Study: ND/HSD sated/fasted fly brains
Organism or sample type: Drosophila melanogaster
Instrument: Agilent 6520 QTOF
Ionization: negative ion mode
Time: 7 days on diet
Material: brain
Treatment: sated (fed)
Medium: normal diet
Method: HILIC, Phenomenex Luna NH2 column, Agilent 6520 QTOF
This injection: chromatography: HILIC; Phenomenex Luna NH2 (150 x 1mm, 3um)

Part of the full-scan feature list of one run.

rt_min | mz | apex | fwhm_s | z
0.77 | 138.941 | 9.7e2 | 13 | -
0.78 | 156.948 | 1.6e3 | 49 | -
0.78 | 212.912 | 6.7e2 | 12 | -
0.82 | 233.045 | 1.3e3 | 99 | -
0.82 | 287.910 | 6.7e2 | 40 | -
0.83 | 177.037 | 7.9e2 | 11 | -
0.85 | 233.922 | 1.3e3 | 11 | -
0.85 | 691.973 | 1.2e3 | 23 | -
0.85 | 120.038 | 9.9e2 | 35 | -
0.85 | 186.972 | 8.5e2 | 19 | -
0.87 | 212.075 | 6.5e2 | 6 | -
0.90 | 253.020 | 6.7e2 | 51 | -
0.92 | 285.046 | 1.1e3 | 26 | -
0.92 | 176.928 | 9.2e2 | 47 | -
0.95 | 210.922 | 2.2e3 | 16 | -
0.97 | 259.919 | 7.5e2 | 8 | -
0.98 | 249.024 | 1.2e3 | 11 | -
0.98 | 293.891 | 6.9e2 | 23 | -
0.98 | 138.937 | 6.8e2 | 11 | -
1.00 | 212.911 | 8.0e2 | 10 | -
1.02 | 285.044 | 1.1e3 | 20 | -
1.02 | 214.914 | 9.5e2 | 13 | -
1.02 | 358.876 | 9.2e2 | 35 | -
1.03 | 257.922 | 7.9e2 | 7 | -
1.05 | 352.858 | 8.1e2 | 27 | -
1.05 | 212.075 | 7.4e2 | 37 | -
1.08 | 338.899 | 1.0e3 | 13 | -
1.08 | 380.906 | 6.5e2 | 10 | -
1.12 | 247.049 | 1.6e3 | 58 | -
1.12 | 474.840 | 1.5e3 | 36 | -
1.17 | 177.041 | 1.2e3 | 78 | -
1.17 | 440.870 | 7.0e2 | 13 | -
1.17 | 185.152 | 6.7e2 | 5 | -
1.18 | 310.900 | 1.2e3 | 11 | -
1.20 | 435.081 | 8.6e2 | 7 | -
1.20 | 257.924 | 8.3e2 | 29 | -
1.20 | 417.072 | 6.6e2 | 8 | -
1.20 | 414.866 | 6.5e2 | 21 | -
1.23 | 192.904 | 1.2e3 | 22 | -
1.23 | 1015.995 | 8.4e2 | 5 | -
1.25 | 358.881 | 7.3e2 | 31 | -
1.28 | 352.852 | 7.5e2 | 32 | -
1.32 | 205.157 | 7.2e2 | 11 | -
1.33 | 338.894 | 8.4e2 | 21 | -
1.33 | 397.862 | 7.4e2 | 22 | -
1.35 | 177.045 | 7.0e2 | 8 | -
1.37 | 114.925 | 8.9e2 | 9 | -
1.38 | 338.900 | 8.0e2 | 12 | -
1.38 | 186.975 | 6.9e2 | 12 | -
1.42 | 176.928 | 8.3e2 | 8 | -
1.43 | 691.970 | 8.4e2 | 12 | -
1.47 | 233.924 | 1.3e3 | 19 | -
1.55 | 214.910 | 6.8e2 | 30 | -
1.57 | 270.880 | 1.5e3 | 42 | -
1.57 | 609.558 | 1.4e3 | 9 | -
1.57 | 958.973 | 9.2e2 | 18 | -
1.57 | 254.904 | 8.5e2 | 9 | -
1.57 | 807.981 | 6.8e2 | 12 | -
1.57 | 358.876 | 6.8e2 | 10 | -
1.58 | 270.878 | 1.3e3 | 10 | -
1.58 | 637.586 | 1.2e3 | 10 | 1
1.58 | 677.535 | 9.3e2 | 6 | -
1.58 | 622.544 | 6.9e2 | 12 | -
1.60 | 283.264 | 2.0e3 | 66 | 1
1.60 | 208.073 | 1.3e3 | 11 | -
1.60 | 609.551 | 1.1e3 | 9 | -
1.60 | 285.045 | 1.0e3 | 23 | -
1.60 | 679.319 | 9.2e2 | 11 | -
1.62 | 121.031 | 9.6e2 | 26 | -
1.62 | 653.304 | 9.3e2 | 12 | -
1.63 | 610.555 | 9.9e2 | 8 | -
1.63 | 714.411 | 9.0e2 | 8 | -
1.65 | 235.181 | 1.4e3 | 21 | -
1.65 | 239.060 | 1.0e3 | 18 | -
1.65 | 388.815 | 6.6e2 | 24 | -
1.67 | 596.332 | 9.7e2 | 10 | 1
1.67 | 156.950 | 8.7e2 | 6 | -
1.67 | 569.466 | 6.9e2 | 9 | -
1.67 | 529.459 | 6.5e2 | 9 | -
1.68 | 447.134 | 2.2e3 | 12 | -
1.68 | 508.475 | 1.7e3 | 7 | -
1.68 | 431.136 | 1.3e3 | 13 | -
1.68 | 534.490 | 1.1e3 | 6 | -
1.68 | 568.499 | 1.0e3 | 15 | -
1.68 | 524.276 | 9.1e2 | 9 | 1
1.68 | 580.530 | 7.3e2 | 8 | -
1.68 | 473.284 | 7.3e2 | 32 | -
1.68 | 510.488 | 6.6e2 | 6 | -
1.68 | 727.997 | 6.5e2 | 16 | -
1.70 | 544.451 | 2.2e3 | 8 | 1
1.70 | 334.311 | 1.7e3 | 6 | -
1.70 | 285.100 | 1.7e3 | 13 | -
1.70 | 364.355 | 1.6e3 | 7 | 1
1.70 | 398.330 | 1.2e3 | 7 | -
1.70 | 507.483 | 7.8e2 | 8 | -
1.70 | 613.546 | 7.5e2 | 8 | -
1.72 | 412.342 | 1.8e3 | 38 | -
1.72 | 208.070 | 1.4e3 | 20 | -
1.72 | 545.452 | 1.3e3 | 7 | -
1.72 | 562.517 | 1.0e3 | 7 | -
1.72 | 585.511 | 1.0e3 | 7 | -
1.72 | 543.451 | 8.1e2 | 7 | -
1.72 | 219.178 | 8.1e2 | 9 | -
1.72 | 410.326 | 7.6e2 | 18 | -
1.72 | 616.510 | 7.0e2 | 7 | -
1.72 | 671.143 | 6.9e2 | 7 | -
1.73 | 352.320 | 1.7e3 | 9 | 1
1.73 | 388.285 | 1.7e3 | 5 | -
1.73 | 389.267 | 1.7e3 | 5 | -
1.73 | 316.242 | 1.3e3 | 4 | -
1.73 | 576.497 | 1.1e3 | 10 | -
1.73 | 590.491 | 9.7e2 | 7 | -
1.73 | 243.180 | 9.4e2 | 11 | -
1.73 | 669.163 | 8.4e2 | 15 | -
1.73 | 321.219 | 8.0e2 | 14 | -
1.73 | 209.068 | 7.9e2 | 36 | -
1.73 | 577.343 | 7.3e2 | 10 | -
1.73 | 214.143 | 6.8e2 | 4 | -
1.73 | 278.394 | 6.8e2 | 7 | -
1.75 | 379.222 | 1.4e3 | 7 | -
1.75 | 691.976 | 1.2e3 | 18 | -
1.75 | 546.457 | 1.2e3 | 38 | -
1.75 | 290.215 | 1.2e3 | 9 | -
1.75 | 219.174 | 9.7e2 | 7 | -
1.75 | 406.302 | 9.6e2 | 6 | -
1.75 | 156.945 | 8.8e2 | 6 | -
1.75 | 721.481 | 8.7e2 | 5 | -
1.75 | 429.349 | 7.9e2 | 7 | -
1.75 | 417.309 | 7.0e2 | 10 | -
1.77 | 411.275 | 1.9e3 | 5 | -
1.77 | 983.996 | 1.6e3 | 20 | -
1.77 | 120.039 | 1.3e3 | 11 | -
1.77 | 768.544 | 1.1e3 | 33 | -
1.77 | 645.119 | 1.0e3 | 7 | -
1.77 | 223.029 | 1.0e3 | 16 | -
1.77 | 1015.984 | 1.0e3 | 31 | -
1.77 | 657.463 | 9.6e2 | 6 | -
1.77 | 1031.973 | 7.4e2 | 4 | -
1.77 | 382.297 | 6.9e2 | 11 | -
1.77 | 705.453 | 6.9e2 | 6 | -
1.78 | 445.199 | 2.1e3 | 43 | -
1.78 | 671.465 | 1.7e3 | 36 | -
1.78 | 370.259 | 1.6e3 | 14 | -
1.78 | 830.600 | 1.6e3 | 12 | 1
1.78 | 804.573 | 1.6e3 | 10 | -
1.78 | 762.531 | 1.5e3 | 12 | -
1.78 | 704.464 | 1.5e3 | 7 | -
1.78 | 290.211 | 1.5e3 | 15 | -
1.78 | 828.571 | 1.1e3 | 12 | 1
1.78 | 878.556 | 9.9e2 | 27 | -
1.78 | 675.482 | 9.4e2 | 8 | -
1.80 | 812.543 | 2.1e3 | 11 | 1
1.80 | 766.528 | 1.8e3 | 16 | 1
1.80 | 852.540 | 1.4e3 | 29 | 1
1.80 | 693.452 | 1.1e3 | 15 | -
1.80 | 782.563 | 9.1e2 | 34 | -
1.80 | 722.482 | 8.5e2 | 14 | -
1.80 | 803.562 | 8.4e2 | 10 | -
1.80 | 129.091 | 8.3e2 | 21 | -
1.80 | 352.248 | 7.8e2 | 12 | -
1.80 | 876.542 | 7.3e2 | 29 | -
1.82 | 578.344 | 1.8e3 | 8 | 1
1.82 | 552.330 | 1.3e3 | 9 | -
1.82 | 556.326 | 1.3e3 | 6 | -
1.82 | 780.552 | 8.2e2 | 13 | -
1.82 | 669.446 | 7.3e2 | 9 | -
1.83 | 554.325 | 1.8e3 | 7 | -
1.83 | 826.534 | 1.0e3 | 17 | -
1.83 | 672.470 | 7.8e2 | 37 | -
1.85 | 686.479 | 1.7e3 | 6 | -
1.85 | 138.941 | 1.5e3 | 34 | -
1.85 | 696.465 | 1.3e3 | 14 | -
1.85 | 724.507 | 1.2e3 | 17 | -
1.85 | 794.007 | 8.4e2 | 8 | -
1.85 | 325.019 | 7.9e2 | 9 | -
1.85 | 681.296 | 7.5e2 | 9 | -
1.85 | 401.296 | 7.5e2 | 7 | -
1.85 | 362.287 | 7.1e2 | 9 | -
1.85 | 763.529 | 6.6e2 | 8 | -
1.87 | 698.493 | 1.8e3 | 7 | -
1.87 | 700.515 | 1.8e3 | 9 | 1
1.87 | 585.346 | 1.7e3 | 9 | 1
1.87 | 673.269 | 1.4e3 | 8 | -
1.87 | 367.215 | 1.4e3 | 31 | -
1.87 | 685.527 | 1.2e3 | 13 | -
1.87 | 723.493 | 1.2e3 | 36 | -
1.87 | 854.561 | 1.0e3 | 10 | -
1.87 | 1030.015 | 1.0e3 | 100 | -
1.87 | 720.485 | 9.9e2 | 7 | -
1.87 | 249.026 | 9.1e2 | 12 | -
1.87 | 880.574 | 8.8e2 | 13 | -
1.87 | 60.018 | 8.6e2 | 39 | -
1.87 | 824.532 | 6.9e2 | 6 | -
1.87 | 292.890 | 6.5e2 | 7 | -
1.88 | 702.539 | 1.9e3 | 16 | -
1.88 | 141.016 | 1.8e3 | 22 | -
1.88 | 698.484 | 1.6e3 | 8 | -
1.88 | 575.490 | 1.6e3 | 30 | -
1.88 | 631.494 | 1.5e3 | 6 | -
1.88 | 657.493 | 1.2e3 | 10 | 1
